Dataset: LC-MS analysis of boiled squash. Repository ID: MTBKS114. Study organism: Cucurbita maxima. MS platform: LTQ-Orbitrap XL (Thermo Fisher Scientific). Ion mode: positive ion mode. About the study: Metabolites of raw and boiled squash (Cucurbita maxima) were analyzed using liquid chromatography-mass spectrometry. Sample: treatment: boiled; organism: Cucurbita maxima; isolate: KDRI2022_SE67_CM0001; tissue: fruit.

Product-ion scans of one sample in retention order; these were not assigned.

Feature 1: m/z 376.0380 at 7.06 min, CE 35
strong (>30%): 307.967

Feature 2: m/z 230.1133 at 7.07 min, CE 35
strong (>30%): 101.064 212.145
medium (5-30%): 167.055 213.116
weak (<5%): 102.118 186.146

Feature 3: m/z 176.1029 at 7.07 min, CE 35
strong (>30%): 130.132
medium (5-30%): 71.042 117.103 131.088 134.059 159.127
weak (<5%): 70.040 112.119 129.124 141.050

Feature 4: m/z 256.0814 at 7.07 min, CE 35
strong (>30%): 124.027

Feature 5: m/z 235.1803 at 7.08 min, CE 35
strong (>30%): 86.029
medium (5-30%): 87.073

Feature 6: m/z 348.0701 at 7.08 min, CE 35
strong (>30%): 136.024
weak (<5%): 119.132 216.095

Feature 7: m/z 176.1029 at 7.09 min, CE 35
strong (>30%): 130.069
medium (5-30%): 71.024 117.061 131.090 134.137 141.022 159.161
weak (<5%): 69.987 112.054 158.106

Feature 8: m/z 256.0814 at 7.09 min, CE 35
strong (>30%): 124.059

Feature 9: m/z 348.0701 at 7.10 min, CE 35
strong (>30%): 136.051
medium (5-30%): 137.112
weak (<5%): 119.005 175.183 216.173

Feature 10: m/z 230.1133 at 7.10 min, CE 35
strong (>30%): 101.053 212.091
medium (5-30%): 167.026
weak (<5%): 73.011 184.036 186.082 213.169

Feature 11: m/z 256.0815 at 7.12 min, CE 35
strong (>30%): 124.045

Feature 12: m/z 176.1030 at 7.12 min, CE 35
strong (>30%): 130.070
medium (5-30%): 71.104 112.068 117.054 129.162 131.064 134.045 140.917 158.122 159.078

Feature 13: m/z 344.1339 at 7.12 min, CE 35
strong (>30%): 182.076
medium (5-30%): 165.063
weak (<5%): 136.145 326.101

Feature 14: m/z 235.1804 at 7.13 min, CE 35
strong (>30%): 86.016

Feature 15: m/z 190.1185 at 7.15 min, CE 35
strong (>30%): 134.066 144.077
medium (5-30%): 126.118 135.091
weak (<5%): 88.023 116.998 143.015 159.042 173.021

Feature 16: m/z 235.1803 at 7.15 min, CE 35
strong (>30%): 86.040

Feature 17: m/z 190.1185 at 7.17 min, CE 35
strong (>30%): 134.086 144.132
medium (5-30%): 71.046 145.177
weak (<5%): 88.034 117.075 126.002 135.115 159.061 173.124

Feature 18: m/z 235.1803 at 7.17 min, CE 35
strong (>30%): 86.028
medium (5-30%): 87.135

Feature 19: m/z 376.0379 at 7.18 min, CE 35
strong (>30%): 307.943

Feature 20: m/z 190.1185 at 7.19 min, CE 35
strong (>30%): 134.077 144.087
medium (5-30%): 117.102 145.147
weak (<5%): 88.026 135.139 159.126 173.132

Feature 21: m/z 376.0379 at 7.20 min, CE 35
strong (>30%): 307.971

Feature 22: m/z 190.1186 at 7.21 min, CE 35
strong (>30%): 134.124 144.109
medium (5-30%): 71.075 145.099
weak (<5%): 88.038 117.108 135.152 159.166 173.108

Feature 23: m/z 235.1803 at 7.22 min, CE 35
strong (>30%): 86.086
medium (5-30%): 87.123

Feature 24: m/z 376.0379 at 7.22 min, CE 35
strong (>30%): 307.969

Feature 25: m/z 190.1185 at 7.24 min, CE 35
strong (>30%): 134.075 144.093
medium (5-30%): 71.042 145.124
weak (<5%): 117.011 126.046 135.132 159.039 173.058

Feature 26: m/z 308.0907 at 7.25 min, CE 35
strong (>30%): 179.077 180.116
medium (5-30%): 162.027 162.999 233.070 234.085 291.097
weak (<5%): 144.077 145.066 292.077

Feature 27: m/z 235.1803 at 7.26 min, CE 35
strong (>30%): 86.059
weak (<5%): 87.057

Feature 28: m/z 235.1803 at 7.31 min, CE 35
strong (>30%): 86.046
weak (<5%): 87.078

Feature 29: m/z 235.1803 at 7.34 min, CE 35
strong (>30%): 86.042
medium (5-30%): 87.086

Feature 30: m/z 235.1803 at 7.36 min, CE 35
strong (>30%): 86.060
medium (5-30%): 87.043

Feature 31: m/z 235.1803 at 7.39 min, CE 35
strong (>30%): 86.065
medium (5-30%): 87.126

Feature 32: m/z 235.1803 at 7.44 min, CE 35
strong (>30%): 86.023
medium (5-30%): 87.078

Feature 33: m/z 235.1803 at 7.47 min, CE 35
strong (>30%): 86.054
medium (5-30%): 87.131

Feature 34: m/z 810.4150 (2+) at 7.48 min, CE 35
strong (>30%): 679.942 736.464
medium (5-30%): 665.971 722.482 787.757 793.072 801.694 1065.423 1164.479 1221.528

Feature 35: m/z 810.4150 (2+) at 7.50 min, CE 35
strong (>30%): 679.862 736.609
medium (5-30%): 666.093 680.536 722.619 737.511 788.104 1164.517 1165.492 1221.491

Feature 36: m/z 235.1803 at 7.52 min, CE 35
strong (>30%): 86.032
medium (5-30%): 87.133

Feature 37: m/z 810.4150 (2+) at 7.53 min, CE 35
strong (>30%): 679.873 736.689
medium (5-30%): 666.103 680.534 722.594 736.041 788.060 1065.460 1164.477 1165.487

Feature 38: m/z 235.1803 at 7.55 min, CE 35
strong (>30%): 86.059
medium (5-30%): 87.129

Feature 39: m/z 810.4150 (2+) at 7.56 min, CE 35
strong (>30%): 680.054 736.372 737.059 1164.427
medium (5-30%): 722.399 723.037 788.039 1065.438 1165.549 1221.596

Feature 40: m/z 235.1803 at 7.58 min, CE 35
strong (>30%): 86.052
medium (5-30%): 87.141

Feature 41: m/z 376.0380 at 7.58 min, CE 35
strong (>30%): 307.940
weak (<5%): 308.937

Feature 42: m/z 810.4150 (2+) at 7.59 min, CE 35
strong (>30%): 679.746 680.495 736.351 737.048
medium (5-30%): 722.597 788.049 1065.402 1164.430 1165.539 1221.522

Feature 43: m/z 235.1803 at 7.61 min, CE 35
strong (>30%): 86.056
medium (5-30%): 87.047

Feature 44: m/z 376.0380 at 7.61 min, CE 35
strong (>30%): 307.985
medium (5-30%): 308.932

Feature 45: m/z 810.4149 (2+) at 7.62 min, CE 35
strong (>30%): 679.863 680.556 736.388 737.035 1164.458
medium (5-30%): 666.118 722.583 788.065 1165.551 1221.550

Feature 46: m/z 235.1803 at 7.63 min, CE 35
strong (>30%): 86.054
medium (5-30%): 87.061

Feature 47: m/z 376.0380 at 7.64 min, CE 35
strong (>30%): 307.907
medium (5-30%): 308.973

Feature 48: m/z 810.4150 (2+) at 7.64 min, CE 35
strong (>30%): 736.549
medium (5-30%): 666.042 679.803 680.469 722.570 737.462 787.846 1164.540 1165.527 1221.463

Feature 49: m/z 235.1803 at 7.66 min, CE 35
strong (>30%): 86.063
medium (5-30%): 87.036

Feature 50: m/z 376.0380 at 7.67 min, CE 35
strong (>30%): 307.980
medium (5-30%): 308.996

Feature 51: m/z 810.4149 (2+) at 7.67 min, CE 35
strong (>30%): 736.664
medium (5-30%): 665.870 679.759 680.495 722.585 788.001 793.450 1164.426 1165.551 1221.527

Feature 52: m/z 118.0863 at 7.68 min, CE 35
strong (>30%): 72.046

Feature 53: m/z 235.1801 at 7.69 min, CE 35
strong (>30%): 86.058
medium (5-30%): 87.077

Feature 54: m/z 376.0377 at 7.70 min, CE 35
strong (>30%): 307.927
weak (<5%): 309.069

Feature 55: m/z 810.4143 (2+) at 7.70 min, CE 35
strong (>30%): 680.000 736.508
medium (5-30%): 665.813 681.001 722.660 737.429 787.989 1164.472 1165.495 1221.511

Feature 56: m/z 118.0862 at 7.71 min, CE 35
strong (>30%): 72.010

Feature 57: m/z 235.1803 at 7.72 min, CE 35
strong (>30%): 86.067
medium (5-30%): 87.045

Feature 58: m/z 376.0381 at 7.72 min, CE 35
strong (>30%): 307.977
weak (<5%): 308.880

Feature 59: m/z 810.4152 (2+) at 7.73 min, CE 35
strong (>30%): 736.573
medium (5-30%): 666.155 679.753 680.546 723.101 737.581 787.869 788.591 1164.425 1165.480

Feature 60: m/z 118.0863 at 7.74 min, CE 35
strong (>30%): 72.024
